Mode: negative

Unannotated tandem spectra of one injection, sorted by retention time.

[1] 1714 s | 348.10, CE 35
206.96	100
303.99	97
290.82	41
278.90	8
305.11	8
208.08	4

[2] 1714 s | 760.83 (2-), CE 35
737.63	100
714.85	45

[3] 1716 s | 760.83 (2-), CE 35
737.63	100
714.69	34
715.30	7

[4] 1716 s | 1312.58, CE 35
1266.33	100

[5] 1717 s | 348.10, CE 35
207.02	100
304.00	98
290.82	41
305.08	6
278.91	6
207.97	5

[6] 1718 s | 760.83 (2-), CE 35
737.64	100
714.67	31
715.32	8

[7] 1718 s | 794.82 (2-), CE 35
1430.39	100
749.09	8
769.97	6
746.90	6
770.87	5
1431.53	5
659.27	5

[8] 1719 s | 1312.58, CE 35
1266.26	100

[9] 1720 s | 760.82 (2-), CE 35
737.59	100
714.81	43

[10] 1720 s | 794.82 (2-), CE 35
1430.38	100
748.86	5
769.69	5
659.37	4
1431.36	3

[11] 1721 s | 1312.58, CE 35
1266.28	100

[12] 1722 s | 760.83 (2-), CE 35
737.56	100
714.78	37

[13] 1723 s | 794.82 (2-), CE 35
1430.41	100
659.26	7
1431.37	7
770.26	5
749.06	5
747.00	4
769.48	3

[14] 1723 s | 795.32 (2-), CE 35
1430.36	100
1431.44	34
748.35	4
659.43	3

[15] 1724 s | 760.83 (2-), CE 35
737.62	100
714.89	44

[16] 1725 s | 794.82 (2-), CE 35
1430.35	100
659.08	14
748.94	7
769.53	7
746.85	6
747.79	6
1431.50	5
775.27	3
751.30	3

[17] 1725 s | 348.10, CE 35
206.96	100
304.01	99
290.84	35
278.94	7
305.13	6
208.10	3

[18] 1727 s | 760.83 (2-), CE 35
737.60	100
714.77	36

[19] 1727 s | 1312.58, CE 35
1266.29	100

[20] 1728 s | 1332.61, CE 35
1284.23	100
1285.23	88
949.32	37
1266.15	23
1312.29	19
950.20	14
1311.47	13
1283.38	12
1122.43	12
1310.36	10
1103.98	9
1267.41	9
1268.49	8
1158.82	8
1286.23	6
1091.54	6
1123.36	6
1090.21	6

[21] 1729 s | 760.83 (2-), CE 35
737.75	100
714.65	32
715.28	11
737.15	4

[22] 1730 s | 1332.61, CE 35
1284.19	100
1285.31	48
949.33	37
950.38	35
1310.52	16
1312.50	14
1123.31	12
1286.18	11
1266.48	11
1268.59	10
1313.42	8
1267.62	8
1122.37	5
1311.45	5
1269.38	4
1288.37	4
1291.95	4
1270.55	4

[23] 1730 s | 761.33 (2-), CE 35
737.50	100
738.16	63
714.69	45
715.40	21

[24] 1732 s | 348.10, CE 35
304.00	100
207.01	86
290.86	37
305.03	8
278.94	6
208.07	5

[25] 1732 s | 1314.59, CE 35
1266.33	100
1267.30	56
1268.40	21

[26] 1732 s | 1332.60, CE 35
1284.19	100
1285.30	82
949.32	29
1310.68	19
1267.43	15
1312.39	15
950.21	13
1311.53	11
1201.36	10
1286.45	8
1266.07	7
1122.32	7
1269.37	7
1308.20	7
1109.33	6
1212.07	6
1168.30	6
467.97	5

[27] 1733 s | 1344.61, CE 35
1298.33	100

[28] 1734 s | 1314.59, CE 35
1268.33	100
1266.35	96
1267.38	56

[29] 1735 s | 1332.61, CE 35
1284.27	100
1285.37	42
1312.56	13
1310.47	13
1268.37	12
1269.27	7
1286.50	7
1267.37	6
1199.54	5
1311.29	4
1127.42	4
949.72	4
948.96	4
1090.89	3
1298.60	3
1147.21	3
1189.32	3

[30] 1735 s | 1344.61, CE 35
1298.29	100

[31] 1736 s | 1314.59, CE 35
1266.29	100
1268.30	69
1267.30	61

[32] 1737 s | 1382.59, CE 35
1334.16	100
1335.21	60
1336.24	41

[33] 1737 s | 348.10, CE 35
303.98	100
207.01	99
290.86	38
305.10	9
278.94	5
208.11	4

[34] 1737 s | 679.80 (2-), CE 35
656.70	100
655.80	46
1268.36	32
1269.33	14
1266.44	11
1267.51	9
516.18	6
657.78	4
1314.16	4

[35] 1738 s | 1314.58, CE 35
1266.34	100
1267.32	67
1268.28	45

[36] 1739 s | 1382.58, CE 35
1334.19	100
1335.18	52
1336.22	9
1266.28	3

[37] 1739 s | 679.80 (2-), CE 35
656.53	100
655.59	49
1268.34	25
657.13	23
1269.29	17
1266.30	13
1267.67	9
516.09	6
657.89	5
1313.67	5
1136.34	3

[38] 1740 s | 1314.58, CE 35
1266.27	100
1268.41	71
1267.34	64

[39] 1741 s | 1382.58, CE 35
1334.16	100
1335.18	53
1336.30	15

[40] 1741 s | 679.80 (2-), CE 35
656.67	100
655.75	49
1268.27	32
1269.26	14
1266.33	10
1267.32	7
1314.97	3

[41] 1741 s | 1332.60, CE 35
1284.29	100
1285.32	69
1286.35	10
1269.43	9
1266.30	7
1268.41	7
1090.29	6
1312.51	6
1267.44	5
1311.57	3
1136.36	3

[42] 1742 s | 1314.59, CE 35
1266.30	100
1267.38	59
1268.31	57

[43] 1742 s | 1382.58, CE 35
1334.20	100
1335.19	50
1336.26	17

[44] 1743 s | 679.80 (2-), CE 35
656.62	100
655.71	57
1268.31	34
1269.30	12
1266.24	11
1267.29	9
516.02	5
658.28	5
1314.21	4
1136.27	3

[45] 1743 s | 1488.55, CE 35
1266.34	100
1268.36	87
1267.52	50
1136.42	13
1134.36	9
1106.40	5
1135.48	4

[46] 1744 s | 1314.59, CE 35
1266.30	100
1268.32	80
1267.34	61

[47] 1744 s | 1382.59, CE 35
1334.11	100
1335.18	50
1336.20	27

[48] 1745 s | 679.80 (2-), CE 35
656.60	100
1268.39	29
655.61	22
1269.50	8
1266.29	8
516.01	4
1267.54	4
1136.32	4
1314.17	4

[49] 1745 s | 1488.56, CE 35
1268.37	100
1266.34	70
1267.59	44
1136.32	15
1106.43	6
1134.31	5

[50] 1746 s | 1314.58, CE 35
1268.41	100
1266.32	54
1267.30	34

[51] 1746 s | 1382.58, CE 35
1334.13	100
1336.19	63
1335.20	52
1268.42	7

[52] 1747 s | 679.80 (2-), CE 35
656.62	100
1268.36	38
655.67	14
1269.31	10
1313.95	5
1136.32	5
657.97	4
1266.36	3
516.02	3
1267.40	3

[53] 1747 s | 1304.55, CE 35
1268.35	100
1269.31	32
1136.32	30
1266.29	17
1267.55	17
1106.38	14
1137.40	10
1135.55	5
1107.39	5
1134.30	4

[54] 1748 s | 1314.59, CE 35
1268.36	100
1267.54	20
1266.37	19

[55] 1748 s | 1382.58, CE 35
1336.32	100
1334.17	57
1335.36	37
1268.39	10

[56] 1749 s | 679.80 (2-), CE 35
656.58	100
1268.30	43
1269.28	8
655.70	7
1314.03	5
516.00	5
1136.30	5

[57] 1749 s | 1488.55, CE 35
1268.32	100
1136.25	16
1267.70	13
1266.45	9
1106.35	6

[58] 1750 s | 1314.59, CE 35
1268.26	100
1266.27	6

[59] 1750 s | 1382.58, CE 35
1336.20	100
1335.58	23
1334.24	16
1268.24	9
1333.52	3

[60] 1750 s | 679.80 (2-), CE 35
656.64	100
1268.28	38
1269.40	18
1314.08	5
1136.40	4
516.09	3

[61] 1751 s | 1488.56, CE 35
1268.31	100
1136.42	16
1106.40	5
1266.37	4

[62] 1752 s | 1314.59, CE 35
1268.29	100

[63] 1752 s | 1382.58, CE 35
1336.17	100
1334.31	11
1268.37	10
1269.39	4

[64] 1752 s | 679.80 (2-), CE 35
656.49	100
1268.39	55
657.12	17
1269.40	14
1313.98	6
658.26	6
1136.36	3

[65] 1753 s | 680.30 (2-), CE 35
656.74	100
1268.39	27
1269.34	19
657.81	5
1314.02	3

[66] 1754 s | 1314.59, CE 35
1268.29	100

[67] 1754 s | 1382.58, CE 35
1336.08	100
1268.34	14
1334.16	10
1269.34	6

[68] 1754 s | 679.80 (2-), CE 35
656.64	100
1268.27	40
1269.39	14
1313.94	4
657.77	3

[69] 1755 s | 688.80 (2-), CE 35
665.41	100
642.45	34
663.67	21
1286.23	18
1226.38	10
635.58	6
1287.42	5
582.88	4

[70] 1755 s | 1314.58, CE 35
1268.34	100

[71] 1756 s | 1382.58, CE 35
1336.15	100
1268.24	8
1334.28	6
1269.40	5

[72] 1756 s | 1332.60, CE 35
1268.30	100
1269.33	86
1312.39	69
1284.08	63
1090.31	59
1311.42	47
1270.28	47
1091.39	46
1310.23	46
1092.27	39
1313.41	26
1293.50	22
1168.90	20
1093.41	18
1284.83	17
1106.31	16
1292.44	15
1136.47	12

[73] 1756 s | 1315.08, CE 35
1268.34	100

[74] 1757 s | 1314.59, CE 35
1268.29	100
